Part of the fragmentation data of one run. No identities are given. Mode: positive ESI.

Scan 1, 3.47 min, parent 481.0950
308.8504(999)
350.8829(765)
187.0943(718)
121.0643(687)
127.0334(687)
370.8665(656)
159.0912(562)
228.9112(531)
289.8245(531)
285.1138(468)
363.2101(468)
250.9350(453)
217.0922(437)
376.2788(437)
391.1121(406)
401.4605(359)
477.8226(328)
241.8660(265)
350.9985(250)
209.2194(78)

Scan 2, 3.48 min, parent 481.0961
145.0708(999)
391.1741(943)
217.1036(924)
364.3560(924)
121.0597(829)
187.0798(829)
383.3141(811)
397.3552(811)
195.9647(792)
269.1323(773)
369.1050(754)
207.0470(735)
236.1122(716)
274.0884(697)
298.8450(697)
132.0848(641)
223.9038(622)
195.0714(603)
238.9157(603)
374.1541(565)
371.1305(528)
278.7773(396)
157.8045(94)

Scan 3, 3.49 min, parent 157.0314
106.9683(999)
97.9591(463)
120.5085(144)

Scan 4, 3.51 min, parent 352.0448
217.0962(999)
160.0759(713)
146.0610(308)
174.0916(298)
189.1022(240)
172.0764(211)
148.0762(185)
133.0524(158)
158.0596(114)
218.0999(110)
235.1076(105)
190.1024(88)
146.0989(81)
159.0666(71)
191.1155(71)
134.0622(67)
156.0812(65)
161.0799(65)
188.0704(62)
147.0641(58)
130.0684(56)
132.0438(46)
175.0970(45)
106.0673(44)
122.0627(42)
192.1179(42)
318.2771(36)
117.0596(35)

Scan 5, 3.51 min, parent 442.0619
121.0628(999)
247.9171(263)
151.0765(252)
299.1030(242)
130.0841(236)
132.0825(226)
120.9590(220)
193.0944(215)
258.1104(199)
349.8691(199)
380.1837(177)
179.0822(172)
221.1279(172)
223.9812(156)
439.2148(156)
139.0641(150)
285.1167(140)
231.1869(124)
224.0050(113)
341.2379(91)
401.7191(75)

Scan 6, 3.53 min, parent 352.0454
217.0974(999)
160.0756(661)
174.0905(363)
189.1025(341)
146.0597(323)
218.1011(162)
133.0526(155)
132.0445(133)
158.0595(120)
188.0708(119)
175.0919(114)
161.0803(114)
148.0763(109)
191.1160(107)
146.0967(94)
190.1053(85)
172.0772(75)
134.0600(67)
147.0655(58)
235.1061(52)
145.0523(52)
130.0663(42)
199.0894(41)
131.0680(39)
106.0678(39)
159.0674(38)
146.0280(34)
144.0757(33)

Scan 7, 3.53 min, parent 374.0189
213.0997(999)
337.9738(405)
132.0826(306)
151.0787(294)
248.0520(294)
296.2052(288)
108.0187(282)
323.8047(276)
215.1025(257)
311.7144(257)
130.0660(227)
136.9716(221)
214.1096(208)
249.9364(196)
261.1539(196)
299.8615(184)
274.8766(165)
173.0639(159)
370.0119(153)
213.8667(147)
341.1425(147)

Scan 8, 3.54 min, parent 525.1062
375.1557(999)
374.1451(781)
342.1395(521)
345.8567(510)
391.3282(500)
173.0639(468)
429.8598(468)
280.1582(427)
308.9621(406)
407.2633(396)
283.0070(385)
187.1779(344)
227.9454(271)
265.9130(104)

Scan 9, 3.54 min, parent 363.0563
132.0799(999)
130.0626(403)
331.9129(403)
117.0576(394)
159.0905(385)
361.2704(385)
187.0826(321)
119.9673(312)
305.1572(293)
217.1096(284)
232.9881(284)
210.0131(275)
133.8497(257)
133.0817(247)
115.9705(220)
131.0644(147)
227.1768(147)
168.8664(119)

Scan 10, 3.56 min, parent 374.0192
213.1033(999)
134.9412(279)
285.7191(279)
155.8396(272)
214.0997(259)
171.0252(246)
286.7427(234)
344.9434(227)
180.9999(214)
248.1714(201)
245.8006(175)
248.9967(175)
370.1272(175)
372.1401(162)
222.0319(156)
345.9940(149)
215.0531(97)
213.9775(84)
239.9570(58)

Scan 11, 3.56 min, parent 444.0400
132.0812(999)
221.1280(336)
130.0656(301)
121.0600(273)
244.1185(241)
215.1136(207)
274.1350(184)
117.0715(181)
126.0975(161)
222.1344(146)
170.1001(132)
198.0938(132)
122.0649(126)
133.0864(126)
123.0741(115)
250.1443(115)
105.0708(109)
243.1089(109)
307.1006(109)
202.0830(103)
216.0876(103)
279.1102(103)
106.0421(100)
197.1146(98)
116.9716(95)
285.1243(95)
191.1224(92)
286.1364(92)

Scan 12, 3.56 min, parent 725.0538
374.1471(999)
375.1492(225)
376.1459(180)
213.0964(126)
364.2161(108)
486.8707(98)
520.7638(98)
213.1150(96)
608.0831(92)
374.0623(90)
315.1395(86)
219.0349(80)
290.3228(74)
502.2955(74)
124.9469(70)
252.9980(70)
529.9557(70)
432.8405(68)
386.8650(66)
286.9686(64)
357.8779(64)
351.9090(62)
413.2258(62)
496.8683(62)
219.0585(58)
491.5766(54)
380.8561(52)
529.8458(52)

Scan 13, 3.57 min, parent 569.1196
393.1971(999)
374.1599(926)
401.0341(926)
342.8654(854)
119.8563(835)
243.9133(799)
217.1010(781)
222.1446(763)
308.8994(744)
203.9205(726)
257.9926(690)
506.1478(654)
217.1216(617)
464.9375(599)
311.9467(563)
386.9237(472)
380.8833(454)
314.9911(436)
225.8920(418)
229.9362(399)
358.8462(272)
227.9532(91)

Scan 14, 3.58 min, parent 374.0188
213.1002(999)
203.0717(453)
209.0512(383)
229.0649(375)
288.9816(375)
149.8363(359)
336.8410(359)
291.1103(343)
295.1037(328)
264.9698(320)
167.8492(305)
337.0817(297)
229.7522(289)
120.0853(281)
357.8216(273)
269.9301(265)
133.0724(258)
147.8549(250)
125.9035(226)
205.0334(226)
315.9740(226)
219.0350(211)
316.0589(203)
338.0452(195)
225.8591(187)
134.8418(180)
181.1633(180)
320.8358(156)

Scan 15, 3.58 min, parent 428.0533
121.0653(999)
132.0818(948)
216.1243(439)
118.8844(278)
215.1267(250)
134.0894(245)
217.0923(227)
117.0642(217)
98.9724(208)
122.0628(208)
274.1054(208)
193.0700(199)
263.1264(199)
221.1225(194)
283.0476(194)
262.7585(190)
218.1111(185)
265.0832(180)
315.8467(176)
133.0842(171)
220.0967(162)
252.1378(153)
130.0665(134)
170.1104(134)
97.8765(116)
243.1059(97)

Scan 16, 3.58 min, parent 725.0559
374.1465(999)
375.1499(384)
376.1608(117)
213.0961(113)
163.1205(67)
359.1179(67)
231.2419(66)
374.7017(64)
158.9583(63)
231.0391(61)
627.7285(61)
337.1041(60)
234.9062(59)
565.1313(57)
215.1087(56)
440.0963(52)
269.8222(50)
373.4391(47)
217.0835(46)
286.1432(46)
372.1441(46)
652.2578(45)
287.9135(43)
661.7412(40)
176.2097(36)
239.1039(36)
451.2345(36)
389.2606(33)

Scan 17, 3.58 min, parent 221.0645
129.0814(999)
103.0556(605)
174.1524(495)
178.0746(458)
148.1140(449)
104.0655(403)
101.9526(394)
133.0893(394)
180.0560(394)
144.1021(348)
105.0717(339)
131.0441(330)
189.1028(312)
151.0006(302)
129.8733(284)
131.9547(284)
175.0782(284)
112.9895(257)
145.1065(257)

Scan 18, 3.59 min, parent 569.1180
217.1070(999)
361.0439(534)
221.1343(465)
166.9350(435)
390.1486(396)
243.8356(386)
377.0129(376)
558.8279(376)
315.0231(346)
344.8141(336)
562.6831(317)
374.1430(307)
435.1211(307)
549.1546(307)
535.0078(297)
309.0045(257)
496.1989(257)
350.9354(237)
496.3318(228)
545.9133(228)
169.1513(218)
563.4623(198)
408.1279(99)
496.4294(89)
291.2410(49)

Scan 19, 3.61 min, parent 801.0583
374.1484(999)
478.6934(323)
374.1009(266)
475.1727(254)
441.1449(243)
482.9747(214)
574.7385(208)
580.7374(208)
745.9647(208)
101.9084(202)
375.1523(202)
416.0587(202)
281.1389(196)
213.0847(191)
510.8604(185)
376.1401(179)
450.1655(179)
798.6901(173)
715.9782(167)
689.6611(156)
428.8088(139)
257.3090(81)
300.3268(58)
181.9679(29)
291.0797(29)
320.2799(29)

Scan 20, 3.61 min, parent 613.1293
134.9227(999)
374.1420(999)
375.1458(903)
314.0383(865)
258.9430(846)
182.9545(788)
363.8858(769)
369.0024(769)
401.9035(769)
419.8468(672)
596.5803(672)
398.9558(653)
214.9277(615)
318.9208(615)
588.8471(596)
353.0226(557)
476.0929(500)
611.0168(423)
522.7779(327)
374.1856(269)
135.9279(96)
236.1433(96)
374.0239(96)
451.7758(96)

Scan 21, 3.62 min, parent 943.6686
374.1435(999)
410.7289(564)
375.1550(549)
510.8598(378)
728.2032(364)
349.9662(335)
580.6888(328)
583.8152(293)
378.0179(285)
390.1206(264)
642.9177(264)
404.0566(257)
611.7150(250)
719.8489(250)
501.7555(235)
541.2724(235)
354.8120(221)
593.6908(221)
772.7376(221)
603.7861(185)
694.3514(185)
894.6923(185)
577.1069(171)
644.2203(164)
823.8009(164)
378.9743(157)
607.7539(157)
409.9106(143)

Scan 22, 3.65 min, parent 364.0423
132.0830(999)
130.0684(284)
101.9867(198)
197.0642(180)
135.0636(176)
133.0831(168)
146.0573(150)
118.0632(138)
191.0315(138)
360.2574(135)
286.0723(131)
163.0720(123)
134.0778(112)
196.0179(109)
95.9895(105)
323.2177(97)
252.9282(94)
187.0909(86)

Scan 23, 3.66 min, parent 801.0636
374.1492(999)
375.1499(412)
663.9593(253)
647.8576(244)
301.0893(234)
213.0970(214)
373.9351(204)
615.0423(199)
664.6518(199)
376.1397(194)
602.0221(194)
321.1279(184)
432.7202(179)
408.1355(164)
455.1235(164)
481.1695(164)
390.1443(159)
630.5385(154)
698.7218(144)
491.7837(139)
735.5852(124)
218.0198(104)
502.1212(85)
682.8514(80)
374.9518(75)
451.1791(75)
135.0035(70)
302.9155(70)

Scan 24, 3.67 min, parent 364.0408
132.0811(999)
130.0656(529)
115.0550(109)
131.0689(66)
133.0818(64)
117.0569(60)
118.0676(50)
188.0718(44)
101.8923(42)
103.0563(38)
102.9942(36)
323.2251(36)
104.1142(35)
130.0200(35)
116.0564(34)
105.0731(33)
201.0177(33)
273.1375(33)
361.2329(33)
133.0359(32)
144.0941(32)
287.1338(31)
146.0595(30)
243.1585(30)
130.0393(30)
125.1606(29)
170.0532(28)
175.9271(28)

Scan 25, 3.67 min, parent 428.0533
132.0813(999)
121.0656(409)
215.1192(288)
130.0637(234)
170.0978(151)
133.0847(142)
263.1175(105)
138.0866(95)
279.9087(93)
273.9044(91)
103.0508(90)
122.0697(81)
131.0661(81)
174.0840(79)
150.8147(75)
217.1245(75)
171.0981(74)
109.0638(72)
197.1090(72)
219.1262(72)
121.0380(70)
216.1132(67)
198.0910(65)
117.0569(60)
372.6817(60)
291.1033(58)
219.0997(54)
236.9329(53)

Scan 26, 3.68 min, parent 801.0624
374.1472(999)
375.1576(222)
342.0551(173)
453.0965(170)
115.9235(149)
375.1948(149)
436.0638(149)
425.8341(146)
213.1021(132)
588.8566(125)
556.9191(118)
718.0031(118)
378.1730(114)
507.8417(111)
536.8183(108)
495.2858(101)
655.7490(97)
574.2899(90)
568.7753(80)
376.1478(73)
569.1836(73)
607.4943(69)
374.2586(62)
634.7839(52)
102.8751(45)
375.3259(45)
555.3749(45)
649.1453(45)

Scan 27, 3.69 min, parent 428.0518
132.0815(999)
121.0655(448)
215.1164(243)
133.0851(209)
130.0663(183)
103.0546(90)
269.1399(80)
262.1324(77)
117.0605(73)
131.0678(69)
243.0991(69)
121.0312(64)
243.1222(58)
271.8786(58)
122.0667(56)
197.1086(56)
372.9308(56)
115.0485(53)
138.0918(53)
217.1300(53)
158.2085(52)
195.0825(52)
216.1077(52)
326.1472(49)
170.0918(48)
134.0845(46)
204.9559(46)
205.8288(46)

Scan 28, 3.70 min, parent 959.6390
374.1553(999)
492.9666(239)
496.1800(225)
376.1431(210)
547.9507(205)
660.8543(205)
734.7802(186)
450.1856(182)
864.1491(182)
468.1737(172)
363.0351(167)
820.0626(158)
375.1595(153)
107.9669(134)
646.8896(129)
659.8212(129)
713.0400(120)
133.9762(115)
792.7598(115)
536.1719(24)

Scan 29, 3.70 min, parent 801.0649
374.1453(999)
375.1497(525)
374.1886(121)
452.2133(108)
669.9928(108)
189.1024(105)
265.0210(103)
280.9514(94)
176.9578(92)
337.3409(90)
450.2068(88)
753.8712(88)
107.9648(86)
453.0898(86)
376.1541(81)
490.7420(81)
584.7623(81)
626.6107(79)
685.0991(79)
306.2391(77)
410.9463(77)
498.7413(77)
560.9647(77)
368.8678(75)
725.6964(75)
207.0212(70)
377.3213(68)
643.9014(68)

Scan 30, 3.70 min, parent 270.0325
169.0403(999)
167.0916(526)
131.0506(516)
172.9459(505)
160.9666(440)
107.0506(365)
171.0353(322)

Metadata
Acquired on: maXis
Run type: standard
Method: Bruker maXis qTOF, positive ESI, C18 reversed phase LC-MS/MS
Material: natural product library compound MLS001049027
Data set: NIH Natural Products Library
